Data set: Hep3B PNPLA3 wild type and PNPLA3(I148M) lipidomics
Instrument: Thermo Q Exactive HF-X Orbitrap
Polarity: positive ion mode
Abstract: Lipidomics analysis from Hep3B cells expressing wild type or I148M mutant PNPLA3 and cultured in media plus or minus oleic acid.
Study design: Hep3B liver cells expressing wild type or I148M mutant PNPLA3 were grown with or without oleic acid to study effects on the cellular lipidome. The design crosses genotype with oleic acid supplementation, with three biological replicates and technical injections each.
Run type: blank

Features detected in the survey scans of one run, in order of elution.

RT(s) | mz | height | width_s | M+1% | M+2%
843 | 1034.892 | 1.5e5 | 11 | - | -
843 | 255.232 | 8.4e4 | 38 | - | -
843 | 211.169 | 8.2e4 | 25 | - | -
844 | 304.175 | 1.2e5 | 55 | - | -
844 | 358.295 | 9.1e4 | 32 | - | -
844 | 1034.788 | 9.0e4 | 4 | - | -
845 | 737.547 | 9.6e4 | 13 | - | -
845 | 294.228 | 8.1e4 | 29 | - | -
845 | 308.243 | 7.9e4 | 5 | - | -
846 | 608.387 | 1.2e5 | 78 | - | -
846 | 216.196 | 1.1e5 | 26 | - | -
846 | 496.385 | 9.2e4 | 27 | - | -
846 | 430.364 | 8.3e4 | 39 | - | -
847 | 549.536 | 1.7e5 | 108 | - | -
847 | 438.227 | 1.1e5 | 95 | - | -
847 | 288.180 | 9.9e4 | 6 | - | -
848 | 311.294 | 9.9e4 | 22 | - | -
848 | 316.284 | 9.6e4 | 21 | - | -
848 | 283.282 | 9.4e4 | 6 | - | -
848 | 287.081 | 9.3e4 | 8 | - | -
848 | 966.916 | 8.1e4 | 12 | - | -
849 | 991.938 | 1.7e5 | 10 | 79 | -
849 | 748.682 | 1.5e5 | 78 | - | -
849 | 732.690 | 1.1e5 | 21 | - | -
849 | 751.634 | 9.1e4 | 28 | - | -
849 | 528.411 | 8.6e4 | 13 | - | -
849 | 348.202 | 7.8e4 | 6 | - | -
850 | 1014.918 | 1.5e5 | 29 | - | -
850 | 717.669 | 9.5e4 | 30 | - | -
850 | 695.644 | 9.4e4 | 12 | - | -
851 | 731.665 | 2.0e5 | 8 | - | -
851 | 269.175 | 9.5e4 | 8 | - | -
851 | 288.217 | 8.7e4 | 7 | - | -
852 | 752.637 | 9.3e4 | 6 | - | -
852 | 229.105 | 8.5e4 | 5 | - | -
852 | 784.729 | 8.4e4 | 58 | - | -
853 | 595.523 | 1.2e5 | 14 | - | -
853 | 740.702 | 1.1e5 | 26 | - | -
853 | 327.078 | 1.0e5 | 12 | - | -
853 | 204.123 | 8.8e4 | 16 | - | -
853 | 372.347 | 8.3e4 | 24 | - | -
854 | 687.660 | 1.3e5 | 21 | - | -
854 | 256.154 | 7.9e4 | 19 | - | -
855 | 281.173 | 1.3e5 | 89 | - | -
855 | 715.656 | 9.8e4 | 9 | - | -
855 | 774.671 | 9.8e4 | 5 | - | -
855 | 508.996 | 9.0e4 | 10 | - | -
855 | 280.097 | 8.5e4 | 11 | - | -
855 | 506.512 | 7.9e4 | 9 | - | -
856 | 546.545 | 1.1e5 | 29 | - | -
856 | 1025.892 | 8.4e4 | 13 | - | -
856 | 681.685 | 7.6e4 | 16 | - | -
857 | 893.212 | 1.9e5 | 7 | 81 | 98
857 | 577.567 | 1.2e5 | 29 | - | -
857 | 225.196 | 7.7e4 | 6 | - | -
858 | 218.139 | 9.9e4 | 50 | - | -
858 | 239.127 | 9.1e4 | 12 | - | -
858 | 288.180 | 8.7e4 | 9 | - | -
858 | 283.263 | 8.5e4 | 13 | - | -
859 | 448.337 | 1.1e5 | 21 | - | -
859 | 285.169 | 7.9e4 | 20 | - | -
860 | 680.638 | 1.4e5 | 28 | - | -
860 | 279.158 | 1.3e5 | 79 | - | -
860 | 965.862 | 7.7e4 | 5 | - | -
861 | 227.164 | 1.1e5 | 124 | - | -
861 | 732.691 | 9.9e4 | 15 | - | -
861 | 983.814 | 8.3e4 | 8 | - | -
862 | 302.269 | 1.2e5 | 130 | - | -
862 | 258.170 | 1.1e5 | 49 | - | -
862 | 487.360 | 8.9e4 | 6 | - | -
862 | 447.344 | 8.8e4 | 24 | - | -
862 | 225.185 | 7.8e4 | 14 | - | -
863 | 233.153 | 9.1e4 | 50 | - | -
863 | 271.227 | 7.8e4 | 18 | - | -
864 | 630.478 | 1.0e5 | 17 | - | -
864 | 727.642 | 9.3e4 | 25 | - | -
864 | 316.248 | 7.8e4 | 8 | - | -
865 | 214.337 | 1.5e5 | 4 | - | -
865 | 739.703 | 1.3e5 | 86 | - | -
865 | 399.308 | 9.7e4 | 13 | - | -
865 | 358.295 | 9.7e4 | 17 | - | -
865 | 325.272 | 9.6e4 | 16 | - | -
865 | 316.002 | 8.6e4 | 8 | - | -
865 | 552.244 | 7.8e4 | 13 | - | -
866 | 291.253 | 1.1e5 | 262 | - | -
866 | 280.263 | 9.5e4 | 11 | - | -
866 | 299.221 | 7.6e4 | 12 | - | -
867 | 330.300 | 1.2e5 | 63 | - | -
867 | 287.147 | 1.1e5 | 42 | - | -
867 | 586.479 | 9.1e4 | 6 | - | -
867 | 547.072 | 8.6e4 | 19 | - | -
867 | 253.180 | 8.3e4 | 21 | - | -
867 | 996.309 | 1.6e5 | 5 | 61 | -
867 | 558.421 | 1.0e5 | 28 | - | -
867 | 704.513 | 7.8e4 | 15 | - | -
867 | 362.926 | 7.6e4 | 13 | - | -
869 | 229.105 | 8.6e4 | 16 | - | -
869 | 646.500 | 8.5e4 | 7 | - | -
869 | 326.254 | 8.1e4 | 6 | - | -
870 | 230.139 | 1.1e5 | 40 | - | -
870 | 371.101 | 9.2e4 | 10 | - | -
870 | 303.309 | 7.9e4 | 20 | - | -
870 | 484.411 | 7.8e4 | 6 | - | -
871 | 596.599 | 1.3e5 | 11 | - | -
871 | 704.543 | 1.3e5 | 96 | - | -
871 | 299.258 | 1.1e5 | 22 | - | -
871 | 300.253 | 1.0e5 | 4 | - | -
871 | 337.104 | 9.7e4 | 13 | - | -
871 | 335.220 | 9.4e4 | 29 | - | -
871 | 231.120 | 8.9e4 | 8 | - | -
871 | 288.180 | 8.1e4 | 6 | - | -
872 | 270.243 | 1.2e5 | 77 | - | -
872 | 425.366 | 1.2e5 | 45 | - | -
872 | 288.217 | 1.0e5 | 11 | - | -
873 | 228.074 | 1.5e5 | 41 | - | -
873 | 374.302 | 1.1e5 | 142 | - | -
874 | 248.124 | 9.8e4 | 13 | - | -
874 | 452.358 | 9.6e4 | 18 | - | -
874 | 477.478 | 9.2e4 | 12 | - | -
874 | 327.289 | 8.7e4 | 8 | - | -
874 | 577.567 | 8.5e4 | 8 | - | -
874 | 488.504 | 8.0e4 | 17 | - | -
875 | 362.926 | 1.1e5 | 6 | - | -
875 | 204.123 | 1.1e5 | 11 | - | -
876 | 682.598 | 1.5e5 | 34 | - | -
876 | 864.625 | 1.3e5 | 120 | - | -
876 | 694.719 | 1.2e5 | 15 | - | -
876 | 711.648 | 1.0e5 | 9 | - | -
876 | 630.506 | 1.0e5 | 18 | - | -
876 | 305.157 | 8.5e4 | 37 | - | -
876 | 595.522 | 7.8e4 | 7 | - | -
877 | 448.337 | 1.5e5 | 22 | - | -
877 | 687.662 | 9.1e4 | 13 | - | -
877 | 983.814 | 8.4e4 | 24 | - | -
877 | 309.326 | 1.5e5 | 28 | - | -
877 | 817.215 | 1.5e5 | 8 | - | -
877 | 582.594 | 1.5e5 | 24 | - | -
877 | 200.096 | 1.4e5 | 137 | - | -
877 | 630.478 | 1.4e5 | 24 | - | -
877 | 341.305 | 1.3e5 | 33 | - | -
877 | 744.643 | 1.2e5 | 110 | - | -
877 | 413.324 | 1.2e5 | 61 | - | -
877 | 684.663 | 1.2e5 | 21 | - | -
877 | 506.513 | 9.9e4 | 12 | - | -
877 | 566.543 | 9.5e4 | 5 | - | -
877 | 716.517 | 9.1e4 | 17 | - | -
877 | 269.174 | 8.9e4 | 17 | - | -
878 | 728.673 | 1.7e5 | 12 | - | -
878 | 209.153 | 1.6e5 | 20 | - | -
878 | 825.269 | 1.6e5 | 5 | - | -
878 | 233.153 | 1.1e5 | 67 | - | -
878 | 792.601 | 1.1e5 | 29 | - | -
878 | 587.520 | 9.9e4 | 10 | - | -
878 | 717.669 | 9.0e4 | 7 | - | -
878 | 418.332 | 8.1e4 | 15 | - | -
879 | 874.267 | 1.8e5 | 7 | 68 | -
879 | 638.655 | 1.6e5 | 17 | - | -
879 | 625.643 | 1.5e5 | 14 | - | -
879 | 409.371 | 1.5e5 | 99 | - | -
879 | 241.180 | 1.2e5 | 121 | - | -
879 | 623.619 | 9.7e4 | 12 | - | -
879 | 302.792 | 9.6e4 | 23 | - | -
879 | 283.263 | 9.6e4 | 7 | - | -
879 | 372.347 | 9.3e4 | 53 | - | -
879 | 268.175 | 8.6e4 | 16 | - | -
879 | 225.185 | 7.7e4 | 5 | - | -
880 | 281.295 | 1.9e5 | 21 | - | -
880 | 327.201 | 1.9e5 | 40 | - | -
880 | 258.206 | 1.3e5 | 58 | - | -
880 | 1008.866 | 1.0e5 | 20 | - | -
880 | 288.217 | 9.0e4 | 6 | - | -
880 | 311.294 | 8.0e4 | 6 | - | -
881 | 741.578 | 1.4e5 | 125 | - | -
881 | 528.437 | 1.4e5 | 30 | - | -
881 | 549.481 | 1.2e5 | 24 | - | -
881 | 470.350 | 1.2e5 | 89 | - | -
881 | 300.217 | 1.1e5 | 6 | - | -
881 | 737.545 | 8.9e4 | 7 | - | -
881 | 371.228 | 8.2e4 | 13 | - | -
882 | 218.108 | 1.5e5 | 39 | - | -
882 | 755.702 | 1.1e5 | 7 | - | -
882 | 281.173 | 1.1e5 | 17 | - | -
882 | 279.158 | 1.1e5 | 39 | - | -
882 | 652.410 | 8.9e4 | 28 | - | -
882 | 428.385 | 7.9e4 | 13 | - | -
882 | 274.283 | 7.9e4 | 29 | - | -
883 | 283.282 | 1.2e5 | 49 | - | -
883 | 675.623 | 1.1e5 | 18 | - | -
883 | 564.536 | 1.0e5 | 22 | - | -
884 | 492.365 | 1.4e5 | 35 | - | -
884 | 572.437 | 1.1e5 | 61 | - | -
884 | 348.201 | 9.5e4 | 33 | - | -
884 | 316.248 | 8.6e4 | 26 | - | -
884 | 287.147 | 8.3e4 | 7 | - | -
884 | 447.345 | 7.6e4 | 10 | - | -
885 | 299.258 | 9.4e4 | 21 | - | -
885 | 327.289 | 8.3e4 | 9 | - | -
886 | 609.340 | 1.4e5 | 24 | - | -
886 | 209.117 | 9.5e4 | 8 | - | -
886 | 266.138 | 9.1e4 | 45 | - | -
886 | 452.358 | 8.9e4 | 13 | - | -
886 | 239.128 | 8.7e4 | 40 | - | -
887 | 784.729 | 1.0e5 | 16 | - | -
887 | 204.123 | 9.4e4 | 24 | - | -
887 | 228.159 | 8.2e4 | 6 | - | -
887 | 377.326 | 7.9e4 | 4 | - | -
888 | 1323.377 | 1.2e5 | 4 | - | -
888 | 774.670 | 1.1e5 | 13 | - | -
888 | 305.157 | 8.1e4 | 13 | - | -
888 | 249.155 | 1.1e5 | 128 | - | -
888 | 304.175 | 1.1e5 | 58 | - | -
888 | 229.105 | 1.1e5 | 31 | - | -
888 | 663.579 | 7.7e4 | 5 | - | -
891 | 283.263 | 9.3e4 | 7 | - | -
891 | 577.567 | 9.0e4 | 8 | - | -
891 | 309.205 | 8.5e4 | 17 | - | -
892 | 674.504 | 1.1e5 | 5 | - | -
892 | 243.206 | 8.8e4 | 13 | - | -
893 | 273.062 | 9.6e4 | 6 | - | -
893 | 701.691 | 8.9e4 | 10 | - | -
893 | 255.232 | 7.9e4 | 12 | - | -
894 | 210.978 | 9.1e4 | 9 | - | -
894 | 552.244 | 9.0e4 | 14 | - | -
894 | 496.386 | 7.7e4 | 11 | - | -
895 | 400.254 | 1.4e5 | 130 | - | -
896 | 231.120 | 1.1e5 | 14 | - | -
896 | 691.633 | 1.0e5 | 25 | - | -
896 | 542.453 | 9.8e4 | 7 | - | -
896 | 719.610 | 8.8e4 | 18 | - | -
896 | 690.526 | 8.2e4 | 10 | - | -
896 | 325.272 | 8.1e4 | 5 | - | -
897 | 518.259 | 8.4e4 | 8 | - | -
897 | 652.411 | 8.4e4 | 7 | - | -
897 | 371.101 | 7.9e4 | 9 | - | -
897 | 258.170 | 9.7e4 | 13 | - | -
899 | 744.643 | 1.1e5 | 8 | - | -
899 | 464.357 | 1.1e5 | 42 | - | -
899 | 300.253 | 9.6e4 | 4 | - | -
900 | 303.309 | 9.0e4 | 24 | - | -
900 | 283.263 | 8.9e4 | 6 | - | -
901 | 727.641 | 1.2e5 | 28 | - | -
901 | 319.284 | 1.2e5 | 126 | - | -
901 | 689.640 | 8.9e4 | 15 | - | -
901 | 211.169 | 8.8e4 | 9 | - | -
901 | 208.133 | 8.4e4 | 14 | - | -
902 | 216.159 | 1.3e5 | 54 | - | -
902 | 270.243 | 9.5e4 | 20 | - | -
902 | 293.173 | 8.2e4 | 5 | - | -
904 | 230.139 | 1.3e5 | 37 | - | -
904 | 281.173 | 1.2e5 | 33 | - | -
904 | 1012.909 | 1.0e5 | 17 | - | -
904 | 849.635 | 8.5e4 | 10 | - | -
906 | 362.926 | 9.8e4 | 25 | - | -
906 | 496.385 | 9.5e4 | 11 | - | -
906 | 287.147 | 9.4e4 | 10 | - | -
906 | 408.332 | 9.1e4 | 12 | - | -
906 | 377.326 | 8.6e4 | 11 | - | -
906 | 308.243 | 8.1e4 | 19 | - | -
906 | 558.447 | 7.6e4 | 6 | - | -
907 | 402.336 | 9.4e4 | 14 | - | -
907 | 316.001 | 9.2e4 | 29 | - | -
907 | 748.682 | 1.8e5 | 51 | - | -
907 | 203.059 | 1.0e5 | 25 | - | -
907 | 309.326 | 8.1e4 | 9 | - | -
907 | 414.269 | 8.0e4 | 6 | - | -
910 | 539.312 | 1.2e5 | 17 | - | -
910 | 721.507 | 1.2e5 | 24 | - | -
910 | 674.504 | 9.6e4 | 22 | - | -
910 | 492.884 | 9.3e4 | 25 | - | -
910 | 303.180 | 7.7e4 | 7 | - | -
911 | 457.350 | 1.3e5 | 35 | - | -
911 | 448.337 | 1.1e5 | 7 | - | -
911 | 241.180 | 9.1e4 | 13 | - | -
911 | 273.062 | 8.5e4 | 25 | - | -
911 | 522.507 | 8.3e4 | 6 | - | -
911 | 288.180 | 8.2e4 | 5 | - | -
912 | 341.316 | 1.1e5 | 99 | - | -
912 | 586.453 | 1.1e5 | 29 | - | -
912 | 619.595 | 9.5e4 | 8 | - | -
912 | 609.340 | 9.4e4 | 8 | - | -
913 | 261.110 | 2.0e5 | 261 | - | -
913 | 305.268 | 1.3e5 | 108 | - | -
913 | 732.692 | 1.1e5 | 30 | - | -
913 | 540.411 | 1.0e5 | 31 | - | -
913 | 338.267 | 7.8e4 | 5 | - | -
914 | 586.479 | 1.1e5 | 14 | - | -
914 | 280.097 | 1.0e5 | 46 | - | -
914 | 213.185 | 8.4e4 | 9 | - | -
914 | 726.657 | 7.7e4 | 37 | - | -
916 | 371.315 | 1.3e5 | 76 | - | -
916 | 218.108 | 1.2e5 | 29 | - | -
916 | 207.159 | 1.2e5 | 55 | - | -
916 | 528.411 | 1.1e5 | 9 | - | -
916 | 528.437 | 1.1e5 | 22 | - | -
916 | 270.243 | 1.1e5 | 9 | - | -
916 | 675.623 | 1.0e5 | 25 | - | -
916 | 630.478 | 9.9e4 | 23 | - | -
916 | 815.779 | 9.4e4 | 26 | - | -
916 | 354.285 | 8.1e4 | 14 | - | -
916 | 256.154 | 7.7e4 | 14 | - | -
916 | 272.258 | 1.1e5 | 7 | - | -
917 | 395.356 | 1.5e5 | 59 | - | -
917 | 283.283 | 1.3e5 | 15 | - | -
917 | 470.350 | 1.1e5 | 32 | - | -
917 | 492.365 | 1.1e5 | 16 | - | -
917 | 371.101 | 9.3e4 | 28 | - | -
917 | 285.169 | 8.8e4 | 23 | - | -
917 | 371.228 | 8.7e4 | 6 | - | -
917 | 299.221 | 8.0e4 | 7 | - | -
918 | 697.646 | 1.1e5 | 36 | - | -
918 | 229.105 | 1.0e5 | 11 | - | -
918 | 564.536 | 9.8e4 | 13 | - | -
918 | 271.169 | 9.5e4 | 21 | - | -
918 | 299.258 | 8.2e4 | 16 | - | -
919 | 218.139 | 1.1e5 | 60 | - | -
919 | 428.385 | 9.9e4 | 7 | - | -
919 | 969.231 | 9.5e4 | 4 | - | -
919 | 425.365 | 9.1e4 | 23 | - | -
919 | 250.178 | 8.9e4 | 5 | - | -
919 | 737.546 | 8.8e4 | 10 | - | -
919 | 496.385 | 8.7e4 | 13 | - | -
920 | 226.012 | 1.8e5 | 153 | - | -
920 | 518.259 | 1.0e5 | 27 | - | -
920 | 325.272 | 1.0e5 | 14 | - | -
920 | 482.324 | 9.1e4 | 26 | - | -
920 | 319.284 | 9.1e4 | 22 | - | -
921 | 260.186 | 9.0e4 | 25 | - | -
922 | 316.285 | 1.3e5 | 63 | - | -
922 | 646.633 | 1.1e5 | 8 | - | -
923 | 247.105 | 1.4e5 | 142 | - | -
923 | 547.072 | 1.1e5 | 12 | - | -
923 | 383.204 | 1.1e5 | 25 | - | -
923 | 291.272 | 9.8e4 | 20 | - | -
923 | 646.501 | 8.2e4 | 14 | - | -
923 | 252.181 | 7.9e4 | 11 | - | -
924 | 1070.328 | 1.5e5 | 4 | 102 | -
924 | 360.323 | 8.6e4 | 14 | - | -
924 | 552.244 | 8.0e4 | 23 | - | -
925 | 308.243 | 1.2e5 | 14 | - | -
925 | 558.422 | 9.6e4 | 25 | - | -
925 | 265.216 | 8.7e4 | 6 | - | -
925 | 452.358 | 8.7e4 | 14 | - | -
925 | 327.078 | 1.3e5 | 20 | - | -
925 | 704.543 | 1.1e5 | 49 | - | -
925 | 267.158 | 8.9e4 | 7 | - | -
925 | 377.302 | 8.1e4 | 14 | - | -
925 | 658.478 | 7.6e4 | 10 | - | -
926 | 335.220 | 1.2e5 | 67 | - | -
926 | 271.227 | 8.4e4 | 10 | - | -
927 | 651.531 | 1.1e5 | 22 | - | -
927 | 602.474 | 7.8e4 | 9 | - | -
928 | 733.664 | 1.0e5 | 20 | - | -
928 | 721.507 | 8.7e4 | 10 | - | -
928 | 689.640 | 8.5e4 | 13 | - | -
929 | 274.164 | 8.7e4 | 5 | - | -
930 | 769.718 | 1.8e5 | 6 | 64 | -
930 | 701.691 | 1.0e5 | 16 | - | -
930 | 272.222 | 1.0e5 | 24 | - | -
930 | 983.814 | 8.9e4 | 38 | - | -
931 | 719.612 | 1.1e5 | 11 | - | -
931 | 277.216 | 1.0e5 | 22 | - | -
931 | 272.258 | 9.7e4 | 8 | - | -
931 | 691.632 | 9.5e4 | 14 | - | -
931 | 1012.908 | 7.8e4 | 7 | - | -
932 | 371.315 | 1.1e5 | 6 | - | -
932 | 498.399 | 1.1e5 | 16 | - | -
932 | 408.309 | 8.8e4 | 21 | - | -
933 | 751.633 | 1.6e5 | 68 | - | -
933 | 281.247 | 1.3e5 | 68 | - | -
933 | 218.108 | 9.6e4 | 9 | - | -
933 | 288.217 | 7.9e4 | 5 | - | -
934 | 272.185 | 9.8e4 | 10 | - | -
934 | 774.671 | 9.2e4 | 40 | - | -
934 | 230.139 | 8.6e4 | 12 | - | -
934 | 428.385 | 1.1e5 | 19 | - | -
934 | 447.344 | 1.0e5 | 9 | - | -
934 | 287.147 | 9.9e4 | 23 | - | -
934 | 492.884 | 9.5e4 | 11 | - | -
934 | 430.913 | 8.9e4 | 9 | - | -
935 | 377.326 | 1.2e5 | 10 | - | -
935 | 270.243 | 1.1e5 | 18 | - | -
935 | 505.043 | 9.6e4 | 6 | - | -
935 | 293.210 | 8.6e4 | 10 | - | -
935 | 291.272 | 8.5e4 | 9 | - | -
935 | 325.272 | 8.5e4 | 14 | - | -
936 | 442.301 | 1.9e5 | 82 | - | -
936 | 213.148 | 1.3e5 | 253 | - | -
936 | 283.263 | 1.1e5 | 13 | - | -
936 | 266.138 | 1.1e5 | 36 | - | -
936 | 705.590 | 1.1e5 | 27 | - | -
936 | 349.271 | 1.1e5 | 6 | - | -
936 | 675.623 | 1.0e5 | 15 | - | -
936 | 285.169 | 1.0e5 | 11 | - | -
936 | 355.320 | 9.4e4 | 13 | - | -
937 | 223.169 | 1.9e5 | 76 | - | -
937 | 251.185 | 1.9e5 | 23 | - | -
937 | 577.567 | 1.3e5 | 20 | - | -
937 | 539.312 | 1.2e5 | 16 | - | -
937 | 216.196 | 1.2e5 | 60 | - | -
937 | 717.669 | 1.2e5 | 50 | - | -
